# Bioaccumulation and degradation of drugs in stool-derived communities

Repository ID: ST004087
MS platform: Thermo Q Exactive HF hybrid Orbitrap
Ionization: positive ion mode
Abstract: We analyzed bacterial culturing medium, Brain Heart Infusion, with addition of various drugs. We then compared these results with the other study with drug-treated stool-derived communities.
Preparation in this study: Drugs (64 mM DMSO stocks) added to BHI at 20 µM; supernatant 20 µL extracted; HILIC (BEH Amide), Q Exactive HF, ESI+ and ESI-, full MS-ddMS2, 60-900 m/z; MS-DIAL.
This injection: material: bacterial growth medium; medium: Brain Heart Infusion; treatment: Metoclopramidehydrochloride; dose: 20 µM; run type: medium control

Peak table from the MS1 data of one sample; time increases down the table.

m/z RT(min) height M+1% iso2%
374.276 3.04 1.5e6 20 -
237.164 3.04 1.0e6 22 -
432.221 3.04 8.1e5 - -
319.173 3.04 7.1e5 - -
252.169 3.04 6.7e5 - -
272.682 3.04 5.7e5 - -
410.213 3.04 5.3e5 - -
366.213 3.04 5.0e5 - -
265.674 3.04 5.0e5 - -
230.156 3.04 4.5e5 - -
292.164 3.04 4.4e5 - -
347.168 3.04 3.8e5 - -
294.677 3.04 3.6e5 - -
427.710 3.04 3.2e5 79 -
363.188 3.05 1.3e6 23 -
380.203 3.05 1.2e6 - -
238.166 3.05 7.0e5 25 -
623.216 3.05 6.3e5 - -
391.182 3.05 6.1e5 - -
515.264 3.05 5.0e5 56 -
476.711 3.05 4.9e5 40 -
419.214 3.05 4.1e5 - -
475.324 3.05 3.5e5 - -
388.713 3.05 3.5e5 - -
445.241 3.05 3.3e5 - -
390.199 3.05 1.5e6 - -
173.134 3.05 8.6e5 14 -
518.247 3.05 5.2e5 40 -
551.195 3.05 4.5e5 - -
401.263 3.05 4.0e5 - -
401.895 3.05 3.6e5 82 -
343.844 3.05 3.5e5 55 -
425.707 3.05 3.4e5 - -
389.215 3.05 3.3e5 - -
491.788 3.06 2.0e6 50 -
349.172 3.06 1.9e6 17 -
259.627 3.06 1.4e6 29 -
200.637 3.06 6.9e5 19 -
377.167 3.06 6.0e5 - -
308.159 3.06 3.6e5 - -
236.156 3.06 3.5e5 - -
243.151 3.06 3.3e5 - -
328.194 3.07 7.3e5 54 -
420.715 3.07 6.3e5 34 -
156.593 3.07 6.0e5 - -
300.198 3.07 5.4e5 - -
587.310 3.07 4.9e5 39 -
237.157 3.07 3.3e5 - -
151.035 3.08 9.8e5 - -
380.217 3.08 7.5e5 50 -
484.781 3.08 4.0e5 50 -
373.178 3.08 3.7e5 - -
187.629 3.08 8.6e5 24 -
142.590 3.08 7.2e5 - -
201.632 3.08 4.7e5 - -
173.626 3.09 4.7e5 27 -
202.635 3.09 3.8e5 - -
261.037 3.09 3.6e5 - -
166.114 3.10 1.4e6 11 -
352.118 3.10 9.4e5 - -
152.111 3.10 8.0e5 - -
346.245 3.10 5.9e5 19 -
477.773 3.10 3.6e5 - -
275.208 3.10 3.2e6 13 -
303.214 3.10 2.4e6 11 -
312.178 3.10 4.9e5 - -
216.632 3.10 3.8e5 - -
376.256 3.10 3.6e5 - -
216.140 3.10 3.5e5 - -
332.230 3.10 3.3e5 - -
266.658 3.11 1.3e6 25 -
412.231 3.11 5.2e5 - -
532.309 3.12 6.1e5 25 -
362.240 3.12 3.6e5 - -
357.694 3.13 8.6e5 35 -
118.065 3.13 1.5e6 - -
322.175 3.13 5.3e5 37 -
380.235 3.14 4.0e5 47 -
72.081 3.15 1.8e6 - -
426.223 3.15 9.6e5 47 -
390.704 3.15 2.0e6 39 -
260.805 3.15 4.9e5 27 -
129.139 3.16 3.7e5 - -
72.081 3.22 2.3e6 - -
86.060 3.24 1.2e6 - -
214.080 3.24 3.4e5 - -
203.223 3.25 4.1e5 14 -
116.071 3.27 2.3e6 - -
104.071 3.27 1.4e6 - -
86.060 3.27 1.2e6 - -
125.986 3.27 1.0e6 - -
107.071 3.27 8.0e5 - -
72.081 3.28 2.3e6 - -
72.081 3.29 1.9e6 - -
104.071 3.29 1.4e6 - -
95.050 3.31 7.0e5 - -
214.101 3.31 4.3e5 - -
214.101 3.31 4.0e5 - -
72.081 3.33 2.2e6 - -
426.223 3.33 7.1e5 55 -
